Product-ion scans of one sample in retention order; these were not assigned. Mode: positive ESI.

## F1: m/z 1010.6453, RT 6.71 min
104.1074 9
438.3018 8
440.3015 3
478.3251 3
480.3024 4
496.2513 4
496.3399 100
497.3443 28
498.3507 5
518.2683 4
518.3173 48
519.3242 11

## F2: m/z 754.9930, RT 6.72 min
104.1084 20
105.1098 4
184.0764 9
185.0762 5
459.1619 3
459.2581 10
460.2877 4
478.3386 6
496.3398 100
497.3426 23
498.3425 8
518.2438 7
518.3158 75
519.3195 13
600.4656 3

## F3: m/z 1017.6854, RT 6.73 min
104.1072 27
184.0738 98
185.0740 7
438.2977 49
439.3058 6
440.3077 6
459.2414 6
496.2679 5
496.3416 100
497.3453 39
518.3214 56
519.3243 21
520.3305 5
522.3557 80
523.3583 26
524.3657 5
1013.6761 10
1017.6927 35

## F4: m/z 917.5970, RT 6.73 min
266.2851 4
284.2968 4
308.2962 5
339.2885 45
340.2896 8
341.2906 3
419.2523 7
438.2993 42
439.2955 13
440.3132 5
462.2965 20
480.3106 100
481.3132 26
482.3265 4

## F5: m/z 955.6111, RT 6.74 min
104.1072 19
184.0737 100
339.2863 37
438.3042 13
459.2345 9
462.2902 17
480.2584 8
480.3099 73
481.3214 11
496.3402 31
497.3411 13
502.2915 11
518.2603 13
518.3205 83
519.3243 28
520.3394 12
522.3578 72
523.3595 14

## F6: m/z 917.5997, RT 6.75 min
216.0666 4
308.2990 4
339.2883 49
340.2882 10
419.2531 8
420.2834 6
438.2970 40
439.3004 11
440.3111 5
460.2827 5
462.2957 20
463.3027 5
480.3071 100
481.3077 23
482.3120 4

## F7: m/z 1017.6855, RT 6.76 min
104.1098 19
184.0704 38
198.0599 7
266.2699 10
284.2892 8
339.2903 7
395.2540 7
420.2847 12
438.2463 12
438.2964 100
439.2996 33
440.3084 7
480.3078 7
496.3347 55
497.3264 7
522.3553 60
523.3511 20
1017.6838 14

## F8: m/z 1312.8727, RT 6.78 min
438.1356 5
438.2983 100
439.2984 18
440.3098 7
441.3122 4
522.3555 6
523.3608 5
544.3412 6
875.4755 4
875.5903 51
876.5964 34
877.5895 4
878.5994 4

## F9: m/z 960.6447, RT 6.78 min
104.1073 9
184.0717 19
438.3000 4
504.3459 4
522.2726 3
522.3536 100
523.3569 35
524.3600 6

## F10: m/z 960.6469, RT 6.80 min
104.1077 8
184.0744 12
522.3538 100
523.3575 31
524.3586 8

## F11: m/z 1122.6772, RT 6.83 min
104.1091 12
184.0729 3
464.3083 4
522.3554 100
523.3592 29
524.3602 5
544.2800 4
544.3358 12
545.3237 4

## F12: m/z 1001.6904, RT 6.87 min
104.1078 15
184.0692 7
480.3432 73
481.3483 20
482.3590 35
483.3621 12
504.3574 4
522.3554 100
523.3594 33
524.3607 7
544.3388 8
545.3351 3
583.4428 3
1001.6968 20

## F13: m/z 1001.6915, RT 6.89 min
104.1062 19
121.0710 4
184.0729 19
464.2697 4
464.3166 14
480.2870 7
480.3440 100
481.3465 29
482.3640 28
483.3577 5
502.3226 9
504.3405 6
522.2755 7
522.3538 85
523.3594 21
524.3568 4
544.3361 10
1001.6984 29

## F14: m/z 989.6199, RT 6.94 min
104.1062 3
198.0487 3
310.3119 5
311.3130 4
341.3067 5
446.2995 3
464.3119 100
465.3168 20
480.3456 4
522.3565 25
523.3514 10
526.3115 11

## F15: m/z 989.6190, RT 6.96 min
88.0424 4
106.0521 5
173.0167 4
310.3076 7
341.2674 3
341.3017 26
421.2694 6
422.2828 5
446.2964 5
464.3123 100
465.3173 38
466.3242 10
480.3360 7
508.3049 5
522.3470 13
523.3654 4
526.3102 13
527.2985 5

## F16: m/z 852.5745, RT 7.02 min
86.0992 10
104.1069 38
155.0076 9
184.0755 12
207.0676 8
341.3052 17
342.3044 11
469.2715 17
471.2820 37
472.2992 7
473.2656 37
528.3448 11
529.3420 13
530.2732 6
530.3562 100
531.3557 38
532.3334 98
533.3378 21

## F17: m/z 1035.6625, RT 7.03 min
104.1051 7
105.1133 8
184.0726 7
279.2311 8
341.3002 8
506.3589 39
507.3593 15
508.3738 100
509.3763 23
510.3553 94
511.3595 34
512.3034 6
512.3618 10
526.3110 19
532.3235 5
548.2963 7
548.3666 5
662.3480 4

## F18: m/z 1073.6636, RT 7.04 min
104.1099 12
116.0693 5
354.2538 6
506.3603 8
507.3607 6
508.3644 6
510.3734 6
526.3318 9
531.3649 5
546.3649 8
548.2059 6
548.2971 74
548.3728 100
549.2950 26
549.3683 28
550.3093 5
551.3750 5
953.6439 6

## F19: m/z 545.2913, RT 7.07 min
104.1082 39
184.0723 100
207.9949 4
258.1090 5
341.3026 4
443.2558 6
461.2640 16
477.2285 4
530.3593 5

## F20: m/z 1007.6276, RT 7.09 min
136.0776 6
302.1701 4
306.2830 5
341.3020 100
342.3015 19
366.1380 4
464.3211 6
482.3183 22
483.3259 21
506.3589 6
526.3058 5
527.2866 5
548.2989 7
575.1030 4

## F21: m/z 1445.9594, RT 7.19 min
341.3167 4
464.3049 6
482.3260 100
483.3276 19
484.3351 5
504.3016 3
524.3710 4
963.6329 13
964.6238 9
965.6438 7

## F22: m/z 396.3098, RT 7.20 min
84.0828 6
85.0298 100
86.0357 6
91.0509 4
93.0730 9
95.0863 5
105.0653 4
109.1010 6
123.1153 4
133.0946 7
135.1181 4
144.1017 42
145.1073 5
149.1361 4
151.1467 4
153.1322 5
217.1928 10
396.3083 25

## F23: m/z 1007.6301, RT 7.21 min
184.0721 100
185.0756 10
341.3052 31
342.3033 5
463.2670 5
464.3096 8
465.3102 6
482.2602 7
482.3222 67
483.3292 22
504.3038 6
522.3610 8
524.2968 5
524.3666 85
525.3731 22
526.2864 39
526.3910 6
527.2885 9

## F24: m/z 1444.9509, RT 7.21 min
464.3138 6
482.3248 100
483.3260 23
963.6385 26
964.6578 9

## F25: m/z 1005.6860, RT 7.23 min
104.1050 5
184.0713 74
334.0922 3
341.3020 14
421.2603 3
464.3098 8
465.3214 3
482.2463 3
482.3263 24
483.3213 10
504.3095 5
508.2981 3
522.3387 6
524.3716 100
525.3669 30
526.2919 14
526.3817 8

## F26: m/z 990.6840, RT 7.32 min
104.1083 6
184.0736 11
524.3709 100
525.3720 30
526.3743 6
546.3549 19
547.3563 8

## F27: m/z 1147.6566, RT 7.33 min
104.1078 4
105.1122 4
184.0709 5
524.3688 100
525.3721 32
546.3537 14
547.3409 5

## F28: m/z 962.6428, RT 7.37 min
104.1081 7
184.0718 15
185.0740 6
490.2086 3
496.3290 3
506.3661 8
507.3645 4
524.2238 3
524.3709 100
525.3717 28
526.3440 4
526.3896 10
546.1621 3
546.3221 4
546.3536 5

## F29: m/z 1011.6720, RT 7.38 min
104.1061 22
183.0400 6
184.0693 5
466.3352 6
487.2755 15
524.3702 32
525.3755 16
526.3820 8
546.2288 5
546.3488 100
547.3533 29
548.3665 5
550.3917 6

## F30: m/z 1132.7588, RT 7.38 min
104.1086 9
183.1523 4
487.2779 6
506.3603 6
524.2322 5
524.3665 100
525.3707 35
526.3740 12
546.3540 19
547.3590 4
807.5756 4
1119.3416 5

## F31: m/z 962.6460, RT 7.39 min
104.1001 5
184.0730 18
506.3719 4
524.3696 100
525.3717 31
526.3762 6
546.3478 8

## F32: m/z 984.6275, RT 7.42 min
104.1076 21
105.1107 3
184.0754 14
487.2800 6
506.3569 6
521.3619 4
524.3652 100
525.3744 6
546.3014 12
546.3502 90
547.3612 18
548.3566 3

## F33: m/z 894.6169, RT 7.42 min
104.1069 29
184.0712 6
487.2808 22
488.2818 5
546.3534 100
547.3465 23
548.3542 5

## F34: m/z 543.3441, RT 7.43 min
104.1081 55
146.9800 10
341.2991 5
487.2784 100
488.2864 7

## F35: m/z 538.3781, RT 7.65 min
104.1088 16
110.1075 6
124.9996 11
136.0700 6
184.0735 100
185.0799 12
221.1306 6
250.2172 5
331.1267 5
341.2264 5
341.2919 5

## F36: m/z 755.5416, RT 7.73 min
184.0723 26
377.2643 17
378.2585 4
401.2621 100
402.2642 24
403.2583 3

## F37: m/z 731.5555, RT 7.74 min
184.0730 100
185.0730 6
351.2493 3
357.2372 5
377.2153 9
377.2611 73
378.2682 16
379.2747 4
401.2700 8

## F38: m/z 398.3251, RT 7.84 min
81.0689 5
85.0299 100
86.0308 3
91.0542 5
93.0669 4
95.0849 4
105.0713 8
107.0863 7
121.1028 11
129.0792 5
134.1060 3
135.1161 5
144.0984 11
167.1304 3
231.1764 3
339.2457 3
339.2832 4
396.2914 3

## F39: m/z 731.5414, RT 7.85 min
183.0069 4
184.0743 100
185.0759 9
243.2138 3
377.2058 7
377.2670 87
378.2699 19
379.2770 4

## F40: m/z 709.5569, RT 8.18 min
174.1151 4
184.0692 15
186.0779 7
209.1124 4
242.0070 4
284.2973 8
349.2061 4
351.2246 7
353.2610 100
354.2530 14
355.2669 5
379.2713 59
380.2827 13
380.3308 4
381.2771 5
463.2451 4
706.3368 4
707.5238 7

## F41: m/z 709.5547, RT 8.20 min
127.0505 6
147.1081 6
184.0829 22
185.0556 7
185.0821 9
223.1122 5
273.1652 5
351.1956 5
353.2457 61
353.2804 96
354.2427 15
354.2893 42
379.1920 7
379.3027 100
380.2740 22
380.2984 24
381.2598 8
572.1835 6

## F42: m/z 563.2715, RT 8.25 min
106.0656 5
111.1153 9
133.0951 7
149.1316 5
161.1398 6
163.1534 6
165.1255 5
179.1525 8
193.1659 10
207.1703 8
219.2024 6
245.2176 10
246.2222 8
249.2505 5
263.2413 9
307.2368 5
504.2784 10
563.2650 100

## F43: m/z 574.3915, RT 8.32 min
95.0877 6
98.1041 7
104.1056 29
125.0002 6
146.9772 8
184.0408 7
184.0716 100
196.1113 7
199.0246 12
257.1233 6
262.2477 5
354.1978 6
379.1601 9
395.3334 7
515.3069 15
516.3169 5
560.3935 8
572.0457 7

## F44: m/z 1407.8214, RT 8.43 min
186.0756 4
204.0890 12
366.0907 3
366.1398 46
367.1390 14
512.1040 5
512.1523 11
512.1959 100
513.1996 20
514.2106 7

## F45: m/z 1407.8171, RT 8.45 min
204.0853 17
205.0890 4
366.1389 52
367.1414 12
512.1304 5
512.2002 100
513.2017 16
514.1906 6
573.5211 4

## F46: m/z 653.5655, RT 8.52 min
337.2704 60
338.2766 13
339.2866 100
340.2888 18

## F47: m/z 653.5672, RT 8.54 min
337.2695 59
338.2740 13
339.2847 100
340.2894 20

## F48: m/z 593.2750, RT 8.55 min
107.0779 8
119.0880 6
135.1170 7
184.0761 20
195.1429 7
211.1147 6
258.0975 7
264.2610 6
293.2057 20
301.1211 7
321.2395 9
387.2516 7
515.2442 7
519.2372 6
533.2652 17
564.2336 6
591.4651 27
593.2744 100

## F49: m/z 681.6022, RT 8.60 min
339.2854 28
340.2859 8
363.2874 17
364.2905 9
365.2999 100
366.3062 22
367.3207 4

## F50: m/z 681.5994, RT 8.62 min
337.2712 4
339.2846 50
340.2894 10
363.2840 17
364.2891 9
365.3012 100
366.3062 22

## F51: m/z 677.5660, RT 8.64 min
337.2686 23
338.2751 4
339.2865 63
340.2849 8
363.2876 100
364.2903 25
365.3039 97
366.3066 7

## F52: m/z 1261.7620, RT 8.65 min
186.0755 6
204.0855 19
366.1378 100
367.1389 13
368.1467 4

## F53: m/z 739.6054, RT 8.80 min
184.0725 46
306.2765 10
307.2938 4
381.2951 100
382.2989 24
383.3034 7
601.4980 3

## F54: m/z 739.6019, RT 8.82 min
178.1108 3
184.0727 48
185.0826 4
189.1102 3
205.1477 3
257.1141 3
279.2371 4
306.2755 5
381.2947 100
382.3030 20
406.3571 4
599.5023 3

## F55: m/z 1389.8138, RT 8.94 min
204.0861 21
366.1385 63
367.1355 6
367.1570 8
368.1458 3
512.0823 4
512.1954 100
513.1539 7
513.1996 16
514.2043 6

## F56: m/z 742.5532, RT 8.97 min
133.0889 4
171.1147 3
175.1438 5
184.0044 3
184.0441 5
184.0725 100
185.1397 4
208.1484 4
306.2852 10
340.3313 4
381.2964 9
601.5242 10
602.5187 6
605.5760 5

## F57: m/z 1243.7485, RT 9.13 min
145.0769 6
186.0739 8
187.0797 6
204.0839 33
354.1522 5
366.1395 100
367.1492 20
537.4934 6
615.3215 6
762.5952 5
806.5652 5

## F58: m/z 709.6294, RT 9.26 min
80.0592 4
145.1007 4
161.1172 3
184.0731 7
251.1843 4
365.3011 58
366.3072 25
367.3158 100
368.3197 21
519.2696 3
691.4130 3

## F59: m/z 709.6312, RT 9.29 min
365.3010 77
366.3088 16
367.3170 100
368.2487 4
368.3214 25
369.3248 4

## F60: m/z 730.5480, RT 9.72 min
95.0767 5
99.0810 6
101.0959 6
123.0372 5
141.0255 5
184.0711 100
185.0774 9
201.1304 7
252.2601 5
264.2642 14
265.2054 6
265.2580 15
282.1831 6
282.2757 83
300.2886 53
536.4984 12
554.5115 83
572.5195 33

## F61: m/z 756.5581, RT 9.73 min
184.0725 100
185.0740 8
756.5589 55

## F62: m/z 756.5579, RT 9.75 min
184.0313 3
184.0725 100
756.5555 57

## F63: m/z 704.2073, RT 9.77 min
89.0624 5
111.0998 5
120.0843 5
137.0953 6
184.0730 100
218.1554 5
223.0729 6
286.0130 7
299.0572 11
300.0745 7
308.1535 5
339.2908 8
355.0702 18
356.0658 10
359.0310 9
363.0208 5
376.1513 5
563.5347 5

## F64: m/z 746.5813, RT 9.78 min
91.0554 5
109.0958 9
117.0956 5
135.1184 10
155.0173 5
163.9872 5
184.0725 100
185.0751 20
203.1758 10
300.2621 6
315.2657 6
385.2672 10
391.1878 6
397.1698 5
463.2197 7
527.4355 5
571.4529 6
605.5568 15

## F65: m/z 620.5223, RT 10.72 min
109.1037 54
219.1071 39
287.9429 84
310.9966 38
317.2426 41
324.2023 96
325.1985 41
326.2956 41
351.9595 45
403.3523 41
415.9696 41
455.9842 39
477.9919 73
507.3123 41
539.9966 100
541.0035 40
588.3597 43
617.4535 68

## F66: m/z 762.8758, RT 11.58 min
101.0719 100
115.0824 8
117.0907 24
157.1217 10
175.1320 26
177.1180 8
186.1264 9
197.1164 10
233.1757 17
331.2202 10
381.2475 7
389.2540 18
409.2638 11
447.2743 9
505.3442 8
621.4253 12
639.4981 9
679.4609 11

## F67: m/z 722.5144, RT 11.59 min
117.0992 6
138.0915 6
158.9643 5
206.8909 5
465.1947 5
485.1907 5
495.2705 7
551.3210 6
607.4088 10
610.5012 5
660.9790 5
685.3466 14
685.4452 100
686.4445 11

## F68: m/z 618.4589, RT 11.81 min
80.9506 7
135.0013 10
176.0655 5
293.1892 5
361.1206 5
475.9933 5
560.4996 100
561.5020 41

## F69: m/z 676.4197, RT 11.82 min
80.9506 7
158.9966 8
176.0673 7
318.9190 5
436.2314 6
439.4973 5
495.2752 17
551.3177 11
560.5007 100
561.5052 24
561.9763 5
562.4682 9
562.5038 6
607.4067 5

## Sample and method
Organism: Mus musculus
MS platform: maXis
Study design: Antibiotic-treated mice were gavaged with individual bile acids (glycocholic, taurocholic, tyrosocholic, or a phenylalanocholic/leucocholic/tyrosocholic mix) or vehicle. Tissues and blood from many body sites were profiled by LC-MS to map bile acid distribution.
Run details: method: C18 reverse phase, ESI positive, maXis Impact HD; treatment: vehicle gavage; material: caecum; background: antibiotic treated (ampicillin, vancomycin, neomycin, metronidazole); extract: methanol-water (7:3); health: healthy
Dataset: Antibiotic Mice All Tissue
